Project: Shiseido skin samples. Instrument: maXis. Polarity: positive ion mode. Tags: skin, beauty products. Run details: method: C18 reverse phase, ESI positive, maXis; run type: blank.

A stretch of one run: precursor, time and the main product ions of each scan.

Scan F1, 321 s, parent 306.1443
306.140 = 9999 / 263.085 = 6130 / 249.063 = 5268 / 247.085 = 4964 / 245.072 = 4802 / 227.056 = 3777 / 206.884 = 3729 / 182.094 = 3311 / 250.909 = 3124 / 248.091 = 3100 / 217.075 = 2961 / 81.071 = 2658 / 186.061 = 2658 / 167.071 = 2634 / 250.120 = 2517 / 143.094 = 2493 / 278.013 = 2471 / 159.115 = 2425 / 123.045 = 2377 / 223.067 = 2377 / 220.951 = 2354 / 189.105 = 2238.

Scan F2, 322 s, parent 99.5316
97.032 = 9999 / 97.007 = 8020 / 88.021 = 3424.

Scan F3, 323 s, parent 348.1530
245.070 = 9999 / 109.103 = 8363 / 317.086 = 5503 / 197.009 = 4959 / 331.166 = 4412 / 271.107 = 4117 / 341.179 = 4076 / 215.887 = 3992 / 137.099 = 3949 / 259.081 = 3949 / 335.173 = 3949 / 253.079 = 3908 / 301.097 = 3908 / 241.111 = 3740 / 199.068 = 3697 / 267.865 = 3697 / 172.073 = 3656 / 263.088 = 3656 / 332.882 = 3656 / 175.026 = 3613 / 105.028 = 3572 / 211.159 = 3572.

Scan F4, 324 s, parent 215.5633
105.033 = 9999 / 197.013 = 3122 / 179.003 = 2785 / 160.989 = 1864 / 195.047 = 1595 / 204.055 = 1485 / 185.104 = 305 / 199.127 = 273 / 198.108 = 269 / 106.023 = 266 / 196.799 = 248 / 197.073 = 248 / 202.026 = 230 / 105.070 = 223 / 212.984 = 216.

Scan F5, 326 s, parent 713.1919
399.075 = 9999 / 417.085 = 7944 / 400.078 = 1824 / 418.093 = 1072 / 389.089 = 711 / 401.077 = 705 / 267.056 = 506 / 371.088 = 481 / 160.991 = 452 / 197.013 = 407 / 265.105 = 390 / 711.445 = 390 / 337.103 = 312 / 664.771 = 300 / 399.130 = 287 / 401.469 = 285 / 285.061 = 283 / 323.118 = 283 / 149.061 = 276 / 238.081 = 274 / 401.268 = 268 / 296.203 = 260.

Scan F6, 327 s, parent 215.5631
105.033 = 9999 / 193.071 = 7255 / 195.058 = 7221 / 155.048 = 4514 / 197.008 = 4279 / 156.059 = 4113 / 106.037 = 3679 / 147.058 = 3444 / 190.957 = 2641 / 199.084 = 2374 / 149.014 = 2341 / 174.971 = 2241 / 125.094 = 2074 / 179.006 = 1204 / 133.895 = 635.

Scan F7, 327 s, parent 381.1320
381.131 = 9999 / 379.248 = 1025 / 227.130 = 532 / 363.191 = 526 / 221.155 = 399 / 333.165 = 388 / 372.862 = 378 / 249.137 = 372 / 177.047 = 352 / 355.187 = 352 / 180.081 = 341 / 216.122 = 341 / 375.683 = 338 / 292.175 = 328 / 315.112 = 325 / 361.277 = 318 / 173.137 = 315 / 283.248 = 315 / 189.104 = 305 / 256.056 = 305 / 289.142 = 301 / 303.133 = 301.

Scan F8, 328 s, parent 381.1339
381.129 = 9999 / 379.243 = 6161 / 263.081 = 2619 / 371.141 = 1277 / 361.286 = 1257 / 312.153 = 1209 / 201.039 = 1171 / 224.108 = 1142 / 195.136 = 1094 / 287.837 = 1065 / 173.081 = 1027 / 287.152 = 1008 / 317.173 = 931 / 332.856 = 931 / 285.116 = 921 / 270.167 = 912 / 109.098 = 892 / 340.228 = 883 / 296.868 = 873 / 369.143 = 864 / 175.112 = 845 / 256.069 = 845.

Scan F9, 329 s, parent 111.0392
99.533 = 9999 / 97.031 = 4592 / 81.517 = 2737 / 90.527 = 2318 / 86.064 = 1809 / 99.845 = 255.

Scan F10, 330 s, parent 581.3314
581.325 = 9999 / 579.347 = 3235 / 579.368 = 3103 / 410.222 = 1212 / 371.242 = 1080 / 579.300 = 997 / 367.158 = 983 / 579.271 = 928 / 393.223 = 787 / 227.086 = 689 / 248.131 = 684 / 361.194 = 650 / 427.101 = 630 / 353.180 = 582 / 431.267 = 582 / 419.253 = 562 / 537.294 = 557 / 289.098 = 543 / 305.145 = 538 / 441.250 = 533 / 429.331 = 523 / 440.801 = 523.

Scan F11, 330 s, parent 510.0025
507.496 = 9999 / 498.494 = 7197 / 507.365 = 2949 / 171.011 = 2522 / 382.070 = 2505 / 472.464 = 2505 / 372.181 = 2412 / 240.145 = 2281 / 416.794 = 2245 / 467.262 = 2208 / 437.065 = 2189 / 499.780 = 2170 / 267.126 = 1985 / 349.192 = 1985 / 347.245 = 1966 / 471.227 = 1966 / 199.117 = 1948 / 351.154 = 1948 / 281.102 = 1930 / 297.149 = 1930 / 194.092 = 1892 / 125.100 = 1874.

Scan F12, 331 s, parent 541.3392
399.238 = 9999 / 541.336 = 8344 / 369.226 = 5429 / 227.126 = 4030 / 353.234 = 3479 / 507.499 = 3337 / 523.327 = 3254 / 381.225 = 2815 / 400.243 = 2673 / 189.114 = 2405 / 129.091 = 2376 / 315.140 = 2235 / 539.288 = 2149 / 539.338 = 2051 / 437.837 = 1881 / 159.069 = 1838 / 213.119 = 1726 / 384.652 = 1726 / 455.164 = 1726 / 285.145 = 1697 / 348.411 = 1697 / 361.861 = 1697.

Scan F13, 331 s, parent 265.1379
265.141 = 9999 / 242.119 = 4953 / 247.084 = 4563 / 229.080 = 4411 / 263.083 = 3867 / 245.135 = 3112 / 217.079 = 2749 / 167.056 = 2719 / 247.122 = 2658 / 228.100 = 2507 / 232.066 = 2417 / 253.125 = 2386 / 236.122 = 2356 / 153.103 = 2296 / 212.915 = 2265 / 248.942 = 1993 / 149.012 = 1933 / 244.770 = 755 / 128.988 = 695 / 228.168 = 514 / 235.112 = 453.

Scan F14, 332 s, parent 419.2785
419.277 = 9999 / 417.261 = 531 / 417.221 = 529 / 303.140 = 397 / 263.164 = 373 / 243.054 = 368 / 301.091 = 348 / 324.202 = 307 / 342.160 = 302 / 203.065 = 300 / 411.203 = 293 / 402.275 = 291 / 360.198 = 275 / 121.101 = 270 / 289.050 = 270 / 330.899 = 259 / 401.277 = 257 / 280.118 = 252 / 383.691 = 250 / 157.133 = 243 / 401.341 = 241 / 342.399 = 238.

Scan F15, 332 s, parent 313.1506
245.070 = 9999 / 263.081 = 6293 / 313.151 = 5644 / 227.058 = 5248 / 247.085 = 3950 / 125.095 = 3476 / 281.094 = 3235 / 211.062 = 2446 / 209.048 = 2178 / 293.205 = 2153 / 264.083 = 2013 / 173.118 = 1987 / 227.127 = 1669 / 295.041 = 1631 / 248.087 = 1554 / 299.913 = 1452 / 189.107 = 1363 / 204.085 = 1338 / 219.240 = 1338 / 274.152 = 1338 / 288.888 = 1338 / 235.081 = 1324.

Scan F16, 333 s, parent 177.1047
177.102 = 9999 / 158.971 = 7973 / 168.094 = 4123 / 139.017 = 3571 / 140.965 = 3173 / 159.002 = 1230.

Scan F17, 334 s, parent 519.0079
517.314 = 9999 / 507.497 = 7580 / 517.280 = 3093 / 516.511 = 2104 / 498.492 = 2010 / 401.220 = 1550 / 105.034 = 1210 / 265.143 = 1184 / 276.128 = 1107 / 426.768 = 1107 / 478.847 = 1090 / 245.066 = 1073 / 336.182 = 1056 / 461.287 = 1056 / 517.359 = 1048 / 263.232 = 1039 / 508.024 = 1039 / 218.890 = 1005 / 247.134 = 971 / 197.045 = 928 / 168.110 = 920 / 366.140 = 920.

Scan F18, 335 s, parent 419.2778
419.276 = 9999 / 399.236 = 919 / 417.221 = 632 / 417.272 = 565 / 400.077 = 537 / 228.133 = 515 / 245.072 = 512 / 375.197 = 433 / 322.899 = 430 / 273.094 = 395 / 207.104 = 382 / 214.934 = 376 / 267.090 = 373 / 314.142 = 373 / 288.151 = 366 / 245.187 = 363 / 384.239 = 363 / 269.135 = 360 / 411.725 = 357 / 234.078 = 351 / 203.060 = 341 / 315.846 = 338.

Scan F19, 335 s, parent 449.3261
449.323 = 9999 / 293.173 = 878 / 163.109 = 865 / 431.313 = 838 / 139.112 = 672 / 374.826 = 668 / 419.910 = 623 / 447.307 = 623 / 268.114 = 596 / 344.168 = 591 / 447.245 = 591 / 281.195 = 569 / 351.179 = 547 / 239.131 = 533 / 219.104 = 529 / 197.064 = 524 / 416.330 = 511 / 359.680 = 506 / 216.062 = 502 / 437.708 = 488 / 247.130 = 471 / 429.843 = 461.

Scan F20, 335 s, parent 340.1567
340.159 = 9999 / 263.081 = 7982 / 151.110 = 6447 / 245.064 = 6316 / 338.104 = 5962 / 313.863 = 5875 / 95.082 = 5568 / 99.082 = 5568 / 168.060 = 5306 / 293.877 = 5306 / 325.112 = 5306 / 333.065 = 4912 / 331.397 = 4868 / 98.103 = 4824 / 318.165 = 4824 / 224.896 = 4781 / 274.893 = 4737 / 171.108 = 4649 / 137.099 = 4606 / 214.921 = 4562 / 153.088 = 4387 / 329.893 = 4387.

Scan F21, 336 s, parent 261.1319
221.124 = 9999 / 243.126 = 9844 / 164.070 = 7773 / 179.103 = 6694 / 218.104 = 6694 / 255.122 = 6617 / 203.100 = 5924 / 190.129 = 5463 / 191.144 = 5463 / 251.120 = 5386 / 209.046 = 5309 / 223.065 = 4539 / 245.179 = 4001 / 163.027 = 3769 / 259.120 = 3001 / 225.168 = 2770 / 222.940 = 2693.

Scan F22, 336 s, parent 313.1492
263.078 = 9999 / 313.152 = 9120 / 247.082 = 4787 / 125.093 = 2268 / 245.066 = 2229 / 293.215 = 1908 / 227.066 = 1680 / 229.076 = 1601 / 209.051 = 1593 / 189.117 = 1405 / 109.102 = 1240 / 294.207 = 1177 / 228.095 = 1161 / 165.021 = 1138 / 264.087 = 1114 / 196.913 = 1052 / 281.089 = 981 / 161.064 = 965 / 303.711 = 965 / 305.166 = 911 / 211.070 = 887 / 285.102 = 887.

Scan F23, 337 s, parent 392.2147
245.073 = 9999 / 263.084 = 6845 / 373.187 = 5898 / 227.130 = 5820 / 227.058 = 4563 / 123.116 = 3974 / 387.237 = 3820 / 125.094 = 3640 / 383.202 = 3564 / 367.161 = 3435 / 268.132 = 3359 / 297.138 = 3359 / 355.186 = 3359 / 289.159 = 3281 / 217.073 = 3127 / 372.874 = 3103 / 173.014 = 2898 / 235.093 = 2871 / 219.142 = 2846 / 313.061 = 2846 / 361.140 = 2820 / 259.091 = 2717.

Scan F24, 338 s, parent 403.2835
403.282 = 9999 / 401.266 = 1926 / 385.269 = 576 / 401.205 = 539 / 400.681 = 312 / 368.874 = 305 / 215.106 = 297 / 227.130 = 283 / 298.125 = 283 / 284.155 = 271 / 399.385 = 261 / 139.081 = 252 / 298.057 = 252 / 131.083 = 245 / 322.164 = 237 / 395.185 = 235 / 189.119 = 228 / 355.198 = 226 / 193.173 = 223 / 251.121 = 221 / 386.278 = 221 / 247.073 = 216.

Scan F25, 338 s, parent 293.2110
293.209 = 9999 / 247.203 = 1330 / 188.046 = 1132 / 233.113 = 1132 / 273.160 = 1055 / 95.086 = 985 / 266.958 = 899 / 291.104 = 873 / 215.053 = 829 / 211.065 = 821 / 107.085 = 804 / 117.999 = 804 / 120.087 = 752 / 121.099 = 752 / 233.068 = 752 / 234.896 = 752 / 282.140 = 674 / 281.157 = 665 / 247.083 = 614 / 201.165 = 596 / 263.055 = 596 / 229.075 = 579.

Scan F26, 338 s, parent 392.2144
371.203 = 9999 / 263.079 = 9488 / 382.205 = 8571 / 390.204 = 8339 / 367.178 = 8116 / 223.175 = 7601 / 273.108 = 7370 / 97.104 = 6915 / 303.132 = 6057 / 351.193 = 6001 / 360.667 = 6001 / 264.080 = 5941 / 81.069 = 5829 / 303.898 = 5829 / 209.046 = 5770 / 341.191 = 5714 / 241.159 = 5658 / 350.195 = 5658 / 119.085 = 5486 / 386.196 = 5486 / 247.086 = 5430 / 381.698 = 5430.

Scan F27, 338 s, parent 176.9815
176.981 = 9999 / 124.999 = 3332 / 165.041 = 2235.

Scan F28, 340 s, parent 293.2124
253.144 = 9999 / 275.197 = 8050 / 265.924 = 5106 / 177.124 = 4934 / 291.191 = 4889 / 177.042 = 4718 / 263.918 = 4588 / 265.149 = 4412 / 111.077 = 4372 / 193.028 = 4068 / 217.097 = 4068 / 272.930 = 4068 / 237.074 = 4025 / 173.062 = 3852 / 249.189 = 3852 / 231.062 = 3809 / 257.122 = 3809 / 279.133 = 3721 / 230.077 = 3635 / 271.115 = 3591 / 95.090 = 3419 / 269.122 = 3289.

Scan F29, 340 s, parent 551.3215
551.317 = 9999 / 549.373 = 3518 / 549.303 = 3010 / 379.207 = 1244 / 253.142 = 970 / 367.704 = 821 / 347.212 = 775 / 458.304 = 768 / 393.230 = 756 / 448.272 = 756 / 334.149 = 743 / 171.114 = 736 / 482.236 = 736 / 323.162 = 729 / 381.224 = 729 / 404.817 = 710 / 357.156 = 704 / 503.256 = 690 / 275.134 = 684 / 359.865 = 671 / 403.123 = 671 / 448.894 = 671.

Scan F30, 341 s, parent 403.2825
403.281 = 9999 / 385.274 = 1126 / 401.228 = 874 / 401.272 = 835 / 201.046 = 450 / 325.223 = 443 / 227.061 = 437 / 327.130 = 415 / 385.183 = 415 / 278.095 = 370 / 315.169 = 370 / 239.111 = 367 / 308.156 = 367 / 313.172 = 364 / 397.196 = 348 / 301.097 = 335 / 303.177 = 335 / 281.084 = 325 / 382.151 = 319 / 191.108 = 316 / 287.162 = 316 / 294.138 = 312.

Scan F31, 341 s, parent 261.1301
261.131 = 9999 / 212.918 = 1875 / 145.087 = 1194 / 225.211 = 993 / 194.082 = 937 / 118.015 = 926 / 243.157 = 893 / 253.113 = 848 / 235.092 = 804 / 243.135 = 804 / 205.024 = 770 / 255.088 = 714 / 154.094 = 659 / 205.100 = 625 / 223.107 = 547 / 113.095 = 536 / 245.067 = 457 / 99.079 = 402 / 242.131 = 234 / 119.991 = 201 / 217.873 = 201 / 193.973 = 179.

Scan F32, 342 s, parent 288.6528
278.146 = 9999 / 250.107 = 5483 / 222.907 = 4597 / 240.115 = 4597 / 280.145 = 4314 / 139.076 = 4274 / 241.098 = 4233 / 175.005 = 4152 / 214.135 = 3911 / 269.021 = 3911 / 135.055 = 3791 / 95.084 = 3750 / 165.083 = 3750 / 193.068 = 3669 / 184.076 = 3466 / 258.090 = 3466 / 254.872 = 3427 / 220.928 = 3347 / 228.952 = 3347 / 221.047 = 3144 / 245.072 = 3144 / 224.104 = 3064.

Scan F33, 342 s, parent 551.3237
549.380 = 9999 / 549.300 = 5534 / 240.103 = 3647 / 245.066 = 3230 / 548.363 = 3185 / 417.685 = 3165 / 379.221 = 3055 / 548.738 = 2724 / 504.298 = 2549 / 243.054 = 2482 / 391.198 = 2462 / 390.200 = 2394 / 123.080 = 2372 / 181.014 = 2329 / 181.088 = 2263 / 251.125 = 2263 / 259.174 = 2263 / 163.115 = 2240 / 319.158 = 2197 / 139.113 = 2175 / 189.159 = 2153 / 84.957 = 2131.

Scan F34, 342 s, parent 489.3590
489.358 = 9999 / 487.314 = 5537 / 487.341 = 4965 / 431.280 = 3603 / 127.076 = 3147 / 303.127 = 2710 / 487.269 = 2610 / 135.088 = 2390 / 268.137 = 2054 / 401.789 = 1986 / 429.304 = 1970 / 213.113 = 1733 / 195.062 = 1650 / 385.184 = 1633 / 478.245 = 1616 / 229.160 = 1599 / 473.372 = 1599 / 334.174 = 1582 / 486.724 = 1566 / 300.828 = 1532 / 421.212 = 1532 / 469.332 = 1532.

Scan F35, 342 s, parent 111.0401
88.026 = 9999 / 87.006 = 4167 / 97.027 = 3232 / 99.012 = 2398 / 91.029 = 2236 / 77.998 = 1971 / 100.027 = 1889 / 97.099 = 345.

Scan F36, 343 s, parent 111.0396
99.014 = 9999 / 81.016 = 6381 / 79.016 = 5234 / 88.029 = 5063 / 100.034 = 3957 / 87.003 = 3532 / 106.038 = 3149 / 97.025 = 3064.

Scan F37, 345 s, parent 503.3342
501.316 = 9999 / 405.010 = 2233 / 267.093 = 2218 / 368.148 = 2157 / 245.061 = 2098 / 301.186 = 2098 / 501.276 = 2083 / 191.077 = 1978 / 379.077 = 1903 / 331.184 = 1798 / 453.721 = 1768 / 293.143 = 1724 / 476.098 = 1724 / 95.048 = 1708 / 250.146 = 1694 / 358.176 = 1694 / 501.239 = 1694 / 211.069 = 1633 / 280.111 = 1633 / 406.797 = 1603 / 417.298 = 1603 / 419.679 = 1603.

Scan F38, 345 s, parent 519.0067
517.312 = 9999 / 507.500 = 3220 / 498.495 = 2154 / 184.072 = 2142 / 517.367 = 2084 / 291.161 = 1814 / 265.155 = 1603 / 379.145 = 1603 / 486.133 = 1568 / 308.087 = 1510 / 310.196 = 1463 / 239.121 = 1452 / 457.137 = 1440 / 283.086 = 1404 / 377.462 = 1381 / 358.295 = 1323 / 480.411 = 1288 / 312.102 = 1276 / 345.177 = 1264 / 219.093 = 1229 / 319.129 = 1229 / 455.335 = 1217.

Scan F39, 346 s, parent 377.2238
263.078 = 9999 / 227.059 = 9038 / 343.111 = 6188 / 367.206 = 6025 / 370.164 = 5226 / 201.044 = 4679 / 330.384 = 4679 / 214.096 = 4551 / 217.076 = 4134 / 301.104 = 4102 / 358.257 = 3878 / 128.112 = 3846 / 291.142 = 3750 / 203.061 = 3718 / 215.174 = 3718 / 368.346 = 3525 / 318.662 = 3429 / 172.122 = 3301 / 184.101 = 3301 / 289.140 = 3269 / 293.175 = 3237 / 207.105 = 3205.

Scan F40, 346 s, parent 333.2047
333.206 = 9999 / 247.085 = 5595 / 331.200 = 1964 / 301.094 = 1682 / 276.130 = 1656 / 304.170 = 1540 / 179.107 = 1424 / 226.116 = 1412 / 314.194 = 1387 / 235.109 = 1373 / 129.052 = 1335 / 267.122 = 1232 / 93.030 = 1219 / 322.160 = 1194 / 162.079 = 1142 / 100.082 = 1117 / 250.931 = 1117 / 236.037 = 1104 / 240.247 = 1091 / 177.026 = 1078 / 221.231 = 1078 / 231.098 = 1066.

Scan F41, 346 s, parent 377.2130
245.073 = 9999 / 375.208 = 7868 / 331.158 = 5814 / 247.081 = 5197 / 227.058 = 4766 / 263.083 = 4730 / 367.348 = 4657 / 300.188 = 4513 / 287.075 = 4440 / 277.069 = 4259 / 319.152 = 4151 / 180.068 = 4115 / 199.063 = 4115 / 99.045 = 4043 / 107.087 = 4006 / 297.176 = 3898 / 213.124 = 3862 / 219.115 = 3862 / 125.047 = 3826 / 141.127 = 3756 / 203.065 = 3683 / 320.139 = 3647.

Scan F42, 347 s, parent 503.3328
503.335 = 9999 / 501.324 = 7040 / 387.251 = 3557 / 485.326 = 2920 / 496.242 = 2086 / 412.195 = 1902 / 500.298 = 1655 / 251.119 = 1460 / 387.211 = 1428 / 467.333 = 1418 / 397.204 = 1388 / 173.136 = 1337 / 246.086 = 1254 / 309.160 = 1223 / 195.024 = 1192 / 105.072 = 1141 / 215.084 = 1130 / 226.160 = 1130 / 445.289 = 1130 / 159.078 = 1120 / 239.149 = 1110 / 484.787 = 1110.

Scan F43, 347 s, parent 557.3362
385.226 = 9999 / 555.325 = 8661 / 539.317 = 8188 / 367.213 = 6196 / 213.109 = 5117 / 315.752 = 4409 / 555.272 = 4121 / 227.130 = 3989 / 382.227 = 3542 / 434.482 = 3464 / 540.318 = 3464 / 342.193 = 3359 / 229.075 = 3176 / 393.180 = 3017 / 223.174 = 2912 / 485.244 = 2912 / 348.211 = 2807 / 235.129 = 2783 / 513.059 = 2729 / 537.279 = 2702 / 280.141 = 2678 / 546.759 = 2651.

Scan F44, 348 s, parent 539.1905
539.189 = 9999 / 537.320 = 817 / 536.319 = 492 / 404.908 = 403 / 351.176 = 361 / 495.506 = 361 / 321.162 = 348 / 350.206 = 339 / 537.361 = 336 / 183.101 = 323 / 452.515 = 323 / 406.204 = 317 / 452.667 = 317 / 486.355 = 311 / 395.476 = 303 / 420.187 = 298 / 495.200 = 298 / 93.073 = 292 / 444.780 = 286 / 151.071 = 281 / 305.098 = 278 / 426.728 = 278.

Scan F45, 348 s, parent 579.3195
579.314 = 9999 / 577.338 = 2673 / 577.405 = 938 / 361.195 = 865 / 421.224 = 782 / 576.331 = 764 / 577.289 = 764 / 277.151 = 751 / 295.185 = 718 / 219.104 = 696 / 259.081 = 663 / 526.401 = 613 / 420.667 = 595 / 458.261 = 595 / 135.077 = 554 / 335.182 = 508 / 293.211 = 499 / 520.107 = 499 / 170.054 = 485 / 559.789 = 485 / 100.089 = 467 / 235.096 = 458.

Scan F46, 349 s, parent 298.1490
263.079 = 9999 / 247.084 = 9293 / 233.072 = 9058 / 237.108 = 8763 / 229.166 = 7587 / 283.082 = 7291 / 217.077 = 6058 / 203.104 = 5940 / 285.099 = 5527 / 220.082 = 5470 / 292.706 = 5352 / 282.351 = 5292 / 251.122 = 5117 / 203.212 = 4647 / 274.215 = 4586 / 275.076 = 4529 / 215.060 = 4233 / 229.072 = 4233 / 287.689 = 4233 / 245.065 = 4176 / 281.136 = 4176 / 288.910 = 4116.

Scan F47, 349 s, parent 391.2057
391.204 = 9999 / 263.081 = 5136 / 245.069 = 5102 / 227.058 = 4509 / 382.713 = 3952 / 227.133 = 3432 / 209.045 = 3320 / 99.079 = 3098 / 382.196 = 3098 / 267.083 = 2912 / 369.196 = 2800 / 389.217 = 2727 / 353.391 = 2707 / 139.112 = 2671 / 341.166 = 2522 / 240.126 = 2467 / 210.126 = 2448 / 241.068 = 2412 / 211.102 = 2281 / 229.144 = 2208 / 307.986 = 2170 / 287.113 = 2134.

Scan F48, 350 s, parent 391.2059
382.203 = 9999 / 227.127 = 9781 / 285.100 = 9572 / 263.081 = 8695 / 157.121 = 7779 / 341.167 = 6688 / 227.062 = 6053 / 283.087 = 6019 / 389.228 = 5981 / 389.265 = 5773 / 277.074 = 5739 / 385.200 = 5597 / 372.693 = 5526 / 313.148 = 5384 / 247.086 = 5104 / 297.164 = 4928 / 167.039 = 4857 / 193.093 = 4750 / 206.072 = 4575 / 256.880 = 4364 / 372.201 = 4295 / 201.148 = 3942.

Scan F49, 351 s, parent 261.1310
261.132 = 9999 / 143.032 = 1400 / 259.167 = 1097 / 238.087 = 1062 / 191.042 = 887 / 205.078 = 864 / 99.044 = 840 / 257.067 = 840 / 209.004 = 712 / 259.198 = 654 / 99.081 = 618 / 125.100 = 525.

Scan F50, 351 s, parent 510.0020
507.495 = 9999 / 498.489 = 7790 / 507.330 = 7664 / 125.095 = 6704 / 507.275 = 6612 / 508.337 = 6456 / 235.129 = 5589 / 508.252 = 4936 / 410.736 = 4751 / 480.494 = 4751 / 221.092 = 4440 / 441.856 = 4347 / 379.202 = 4284 / 238.114 = 4036 / 151.113 = 4006 / 253.079 = 3910 / 325.243 = 3851 / 455.171 = 3817 / 209.046 = 3571 / 332.195 = 3539 / 349.142 = 3539 / 364.211 = 3447.

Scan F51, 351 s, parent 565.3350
565.331 = 9999 / 563.359 = 3781 / 563.317 = 3022 / 393.226 = 1742 / 425.262 = 1412 / 428.842 = 1404 / 405.232 = 1313 / 109.100 = 1214 / 563.792 = 1197 / 563.417 = 1074 / 93.070 = 1065 / 562.279 = 1032 / 401.706 = 1024 / 379.255 = 991 / 283.110 = 983 / 298.167 = 958 / 361.210 = 933 / 438.243 = 933 / 562.336 = 933 / 188.091 = 925 / 268.187 = 917 / 562.408 = 908.

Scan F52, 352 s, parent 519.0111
517.314 = 9999 / 507.502 = 8414 / 498.495 = 7380 / 517.381 = 3851 / 517.270 = 2804 / 195.098 = 2600 / 516.992 = 2551 / 353.180 = 2483 / 364.181 = 2179 / 425.202 = 2145 / 516.262 = 2061 / 335.026 = 1960 / 516.367 = 1960 / 307.141 = 1943 / 346.206 = 1926 / 283.117 = 1909 / 507.998 = 1892 / 247.164 = 1841 / 393.255 = 1824 / 475.118 = 1808 / 365.202 = 1790 / 480.465 = 1790.

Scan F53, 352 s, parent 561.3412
561.337 = 9999 / 559.321 = 5873 / 276.131 = 3474 / 345.204 = 2937 / 417.266 = 2822 / 357.207 = 2802 / 319.210 = 2571 / 261.140 = 2475 / 326.173 = 2438 / 410.205 = 2438 / 331.157 = 2361 / 244.213 = 2130 / 289.065 = 2092 / 403.269 = 2073 / 314.184 = 2035 / 175.148 = 1996 / 177.092 = 1996 / 247.054 = 1996 / 389.389 = 1996 / 337.213 = 1977 / 206.104 = 1938 / 262.916 = 1938.

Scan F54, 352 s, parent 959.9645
959.965 = 9999 / 508.293 = 5157 / 335.180 = 4750 / 224.141 = 4705 / 470.309 = 4705 / 230.074 = 4615 / 667.061 = 4523 / 935.183 = 4523 / 244.109 = 4433 / 425.232 = 4433 / 489.204 = 4433 / 585.311 = 4343 / 589.177 = 4343 / 440.271 = 4298 / 957.519 = 4298 / 588.577 = 4071 / 187.147 = 4026 / 213.062 = 4026 / 436.181 = 3981 / 682.384 = 3981 / 851.526 = 3981 / 914.613 = 3891.

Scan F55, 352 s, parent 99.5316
88.023 = 9999 / 79.020 = 884 / 97.028 = 815 / 87.010 = 303 / 88.060 = 243.

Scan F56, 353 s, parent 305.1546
305.153 = 9999 / 247.091 = 5205 / 109.102 = 3015 / 249.077 = 2783 / 303.156 = 2352 / 295.169 = 2298 / 303.189 = 2064 / 245.064 = 1921 / 273.902 = 1921 / 290.159 = 1921 / 269.901 = 1903 / 221.091 = 1885 / 218.100 = 1849 / 261.138 = 1795 / 263.082 = 1777 / 269.114 = 1777 / 228.097 = 1759 / 173.065 = 1723 / 221.193 = 1687 / 258.221 = 1687 / 277.110 = 1633 / 195.037 = 1616.

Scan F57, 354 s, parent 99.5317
88.022 = 9999 / 97.029 = 7450 / 79.018 = 4011.

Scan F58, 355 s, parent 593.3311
593.329 = 9999 / 591.324 = 3103 / 365.136 = 2120 / 275.124 = 1261 / 421.223 = 814 / 366.135 = 716 / 211.059 = 708 / 361.198 = 687 / 195.100 = 674 / 209.079 = 662 / 419.243 = 658 / 280.122 = 645 / 389.298 = 573 / 259.134 = 552 / 290.895 = 544 / 371.239 = 544 / 291.143 = 535 / 493.208 = 510 / 573.790 = 510 / 422.221 = 493 / 559.970 = 485 / 237.110 = 472.

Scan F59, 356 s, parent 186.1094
186.109 = 9999 / 95.085 = 2759 / 151.073 = 2478 / 109.109 = 2263 / 181.064 = 2219 / 167.041 = 2047 / 125.988 = 1875 / 133.057 = 1681 / 166.974 = 1487 / 156.083 = 884 / 175.200 = 754 / 179.975 = 754 / 160.067 = 733 / 147.076 = 496 / 161.967 = 453 / 176.218 = 453 / 156.121 = 345 / 180.049 = 237.

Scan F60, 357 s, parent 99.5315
88.024 = 9999 / 79.017 = 1825.

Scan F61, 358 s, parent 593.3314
593.331 = 9999 / 421.220 = 1018 / 591.343 = 978 / 405.227 = 474 / 422.228 = 436 / 406.229 = 426 / 235.131 = 413 / 195.104 = 373 / 217.073 = 339 / 407.242 = 297 / 341.206 = 289 / 125.093 = 272 / 255.051 = 249 / 590.374 = 249 / 403.244 = 247 / 323.150 = 244 / 261.108 = 242 / 519.288 = 236 / 372.686 = 232 / 591.275 = 232 / 275.122 = 226 / 279.230 = 226.

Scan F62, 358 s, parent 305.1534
305.153 = 9999 / 247.084 = 9257 / 229.075 = 3169 / 263.085 = 2898 / 245.075 = 1837 / 211.072 = 1437 / 217.084 = 1437 / 221.187 = 1378 / 187.069 = 1319 / 243.207 = 1319 / 181.048 = 1307 / 287.168 = 1249 / 303.180 = 1236 / 227.066 = 1201 / 296.167 = 1178 / 214.918 = 1154 / 235.055 = 1131 / 282.146 = 1048 / 179.001 = 1001 / 295.166 = 965 / 283.127 = 942 / 201.049 = 931.

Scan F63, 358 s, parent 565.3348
565.337 = 9999 / 563.349 = 3222 / 393.222 = 2181 / 151.110 = 1276 / 562.338 = 1225 / 491.305 = 934 / 249.145 = 884 / 545.800 = 845 / 510.003 = 778 / 375.675 = 716 / 192.075 = 699 / 421.233 = 699 / 371.255 = 677 / 280.194 = 660 / 525.319 = 654 / 563.811 = 654 / 521.316 = 649 / 352.222 = 638 / 299.151 = 615 / 562.761 = 598 / 535.528 = 576 / 123.039 = 570.
